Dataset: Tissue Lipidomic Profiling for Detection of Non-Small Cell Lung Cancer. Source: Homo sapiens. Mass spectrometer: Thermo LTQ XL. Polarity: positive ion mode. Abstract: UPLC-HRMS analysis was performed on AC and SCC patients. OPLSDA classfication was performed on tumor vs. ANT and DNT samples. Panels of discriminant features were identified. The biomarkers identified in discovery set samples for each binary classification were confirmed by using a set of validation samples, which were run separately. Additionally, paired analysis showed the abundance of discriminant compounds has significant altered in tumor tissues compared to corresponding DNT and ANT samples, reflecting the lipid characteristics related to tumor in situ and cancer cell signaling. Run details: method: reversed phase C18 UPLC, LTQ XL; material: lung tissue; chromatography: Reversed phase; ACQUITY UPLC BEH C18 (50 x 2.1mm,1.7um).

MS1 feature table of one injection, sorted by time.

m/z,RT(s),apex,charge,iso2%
121.1224,14,5.6e4,-,-
118.0862,22,4.0e4,-,-
406.3301,31,2.8e4,-,-
218.1393,33,2.6e4,-,-
429.1927,33,1.2e4,-,-
256.1768,35,4.3e4,-,-
547.1063,35,2.9e4,-,-
121.9744,35,2.7e4,-,-
283.7539,35,2.7e4,-,-
146.1178,35,2.5e4,-,-
239.1501,35,1.4e4,-,-
120.1018,35,1.2e4,-,-
205.0974,35,8.6e3,-,-
477.3102,35,6.3e3,-,-
189.3642,35,5.1e3,-,-
233.0798,37,4.4e4,-,-
185.9604,37,3.6e4,-,-
218.2123,37,3.5e4,-,-
585.2872,37,2.2e4,-,-
174.9386,37,2.1e4,-,-
132.1045,37,1.5e4,-,-
199.1114,37,1.4e4,-,-
307.0449,37,1.3e4,-,-
133.0608,37,1.0e4,-,-
192.0251,37,9.7e3,-,-
262.2389,37,8.6e3,-,-
207.9991,37,5.0e3,-,-
135.0030,40,4.7e4,-,-
106.0496,40,4.4e4,-,-
122.9246,40,3.2e4,-,-
244.1919,40,2.0e4,-,-
150.9774,40,2.0e4,-,-
172.1338,40,1.6e4,-,-
199.1139,40,1.5e4,-,-
186.1494,40,6.7e3,-,-
228.1969,42,5.2e4,-,-
384.3093,42,4.9e4,-,-
414.2157,42,3.6e4,-,-
340.2832,42,3.4e4,-,-
290.2700,42,2.1e4,-,-
197.2510,42,2.0e4,-,-
428.3341,42,1.6e4,-,-
444.3082,42,1.5e4,-,-
350.2101,42,1.5e4,-,-
449.3474,42,8.6e3,-,-
336.2515,42,8.4e3,-,-
618.3267,42,8.0e3,-,-
229.1668,42,7.6e3,-,-
189.3604,42,4.8e3,-,-
188.1764,44,3.1e4,-,-
406.3532,44,2.7e4,-,-
400.2822,44,2.2e4,-,-
288.2825,44,2.0e4,-,-
116.0529,44,1.6e4,-,-
112.0897,44,1.1e4,-,-
460.2695,44,1.0e4,-,-
312.2543,44,9.8e3,-,-
192.1389,44,8.7e3,-,-
689.4940,44,6.5e3,-,-
112.0837,44,4.9e3,-,-
189.3484,44,4.8e3,-,-
332.2189,47,4.7e4,-,-
134.0449,47,4.7e4,-,-
286.3117,47,3.8e4,-,-
316.2859,47,3.4e4,-,-
197.2473,47,2.1e4,-,-
156.0772,47,1.8e4,-,-
273.5057,47,1.7e4,-,-
314.2702,47,1.6e4,-,-
344.2800,47,1.3e4,-,-
274.2507,47,1.2e4,-,-
199.1155,47,1.2e4,-,-
429.1828,47,9.7e3,-,-
352.2258,47,8.6e3,-,-
186.2221,47,8.4e3,-,-
1229.9273,47,6.7e3,-,-
264.0672,47,5.3e3,-,-
274.3008,47,5.1e3,-,-
294.2439,49,4.0e4,1,-
473.3280,49,1.3e4,-,-
773.4453,51,4.8e4,1,-
390.3587,51,4.1e4,-,-
884.5941,51,2.5e4,-,-
126.1025,51,1.6e4,-,-
451.3135,51,1.5e4,-,-
396.3111,51,1.2e4,-,-
270.2444,51,1.1e4,-,-
410.3577,51,9.2e3,-,-
280.2497,51,7.1e3,-,-
297.2910,54,3.7e4,-,-
638.3302,54,1.9e4,-,-
258.2805,54,1.4e4,-,-
493.3135,54,1.3e4,-,-
286.2752,54,1.0e4,-,-
317.1160,54,9.1e3,-,-
301.1420,54,9.0e3,-,-
615.5063,54,8.7e3,-,-
422.3270,54,8.0e3,-,-
440.3367,54,5.8e3,-,-
416.3381,56,5.4e4,-,-
448.3419,56,3.0e4,-,-
468.3093,56,2.7e4,-,-
405.2618,56,1.6e4,-,-
316.3153,56,1.4e4,-,-
341.3171,56,1.2e4,-,-
326.3788,56,8.4e3,-,-
370.3320,56,6.9e3,-,-
372.3480,56,6.1e3,-,-
494.3253,58,3.8e4,-,-
442.3534,58,2.6e4,-,-
308.2808,58,2.2e4,-,-
343.3327,58,2.1e4,-,-
386.3270,58,1.5e4,-,-
284.2961,58,1.4e4,-,-
364.2619,58,1.1e4,-,-
595.5418,58,1.1e4,-,-
276.2334,58,9.5e3,-,-
352.3064,58,9.0e3,-,-
569.5622,58,8.7e3,-,-
371.3643,58,7.9e3,-,-
362.2466,58,7.5e3,-,-
282.2802,58,5.9e3,-,-
437.3849,58,5.9e3,-,-
256.3009,58,5.8e3,-,-
359.3283,58,5.8e3,-,-
357.3483,58,5.1e3,-,-
298.3480,61,4.7e4,-,-
418.3898,61,3.1e4,-,-
342.3741,61,2.0e4,-,-
398.2335,61,1.2e4,-,-
513.4618,61,7.4e3,-,-
346.2726,61,6.9e3,-,-
237.0925,63,4.2e4,-,-
548.3014,63,3.0e4,-,-
546.3550,63,1.7e4,-,-
482.3247,63,1.4e4,-,-
370.2960,63,1.4e4,-,-
478.2934,63,1.2e4,-,-
444.4052,63,1.2e4,-,-
314.3066,63,9.2e3,-,-
476.3740,63,8.8e3,-,-
414.3216,63,7.7e3,-,-
252.2331,63,7.2e3,-,-
480.1583,66,5.1e4,-,-
485.2906,66,4.1e4,1,-
428.3742,66,3.4e4,-,-
402.3579,66,3.3e4,-,-
530.3480,66,2.2e4,-,-
507.2721,66,2.1e4,-,-
556.4425,66,1.5e4,-,-
286.3114,66,1.4e4,-,-
600.4679,66,1.1e4,-,-
524.2991,66,1.1e4,-,-
644.4943,66,1.0e4,1,-
702.5364,66,5.7e3,1,-
242.2122,66,5.3e3,-,-
674.4642,68,4.0e4,1,-
654.3333,68,2.9e4,1,-
295.2755,68,2.9e4,-,-
392.3146,68,2.7e4,-,-
512.4159,68,2.1e4,-,-
468.3904,68,2.0e4,-,-
408.2877,68,1.4e4,-,-
614.4843,68,1.2e4,1,-
658.5110,68,9.8e3,-,-
350.3174,68,7.2e3,-,-
353.3536,68,6.8e3,-,-
572.3711,68,6.2e3,-,-
214.1811,68,5.5e3,-,-
444.3691,70,3.7e4,-,-
374.3040,70,3.3e4,-,-
518.3225,70,2.2e4,-,-
424.3640,70,2.0e4,-,-
380.3381,70,1.7e4,-,-
348.2882,70,1.7e4,-,-
526.4318,70,1.4e4,1,-
570.4582,70,1.3e4,-,-
530.3245,70,8.5e3,-,-
116.1433,70,7.4e3,-,-
344.3170,70,7.3e3,-,-
312.3272,70,6.9e3,-,-
594.3773,70,6.7e3,-,-
414.3586,73,2.0e4,-,-
336.3122,73,1.5e4,-,-
171.1497,73,1.5e4,-,-
482.4063,73,1.4e4,-,-
478.3901,73,9.8e3,-,-
328.3220,73,8.6e3,-,-
299.3067,73,6.2e3,-,-
548.3722,75,1.2e4,-,-
402.3956,78,5.5e4,-,-
280.2715,78,2.3e4,-,-
280.2578,78,1.9e4,-,-
559.5403,78,1.4e4,1,-
406.3299,78,1.3e4,1,-
280.2742,78,1.2e4,-,-
438.3797,78,8.6e3,-,-
318.2205,78,7.8e3,-,-
374.3787,78,6.7e3,-,-
480.3455,80,4.0e4,1,-
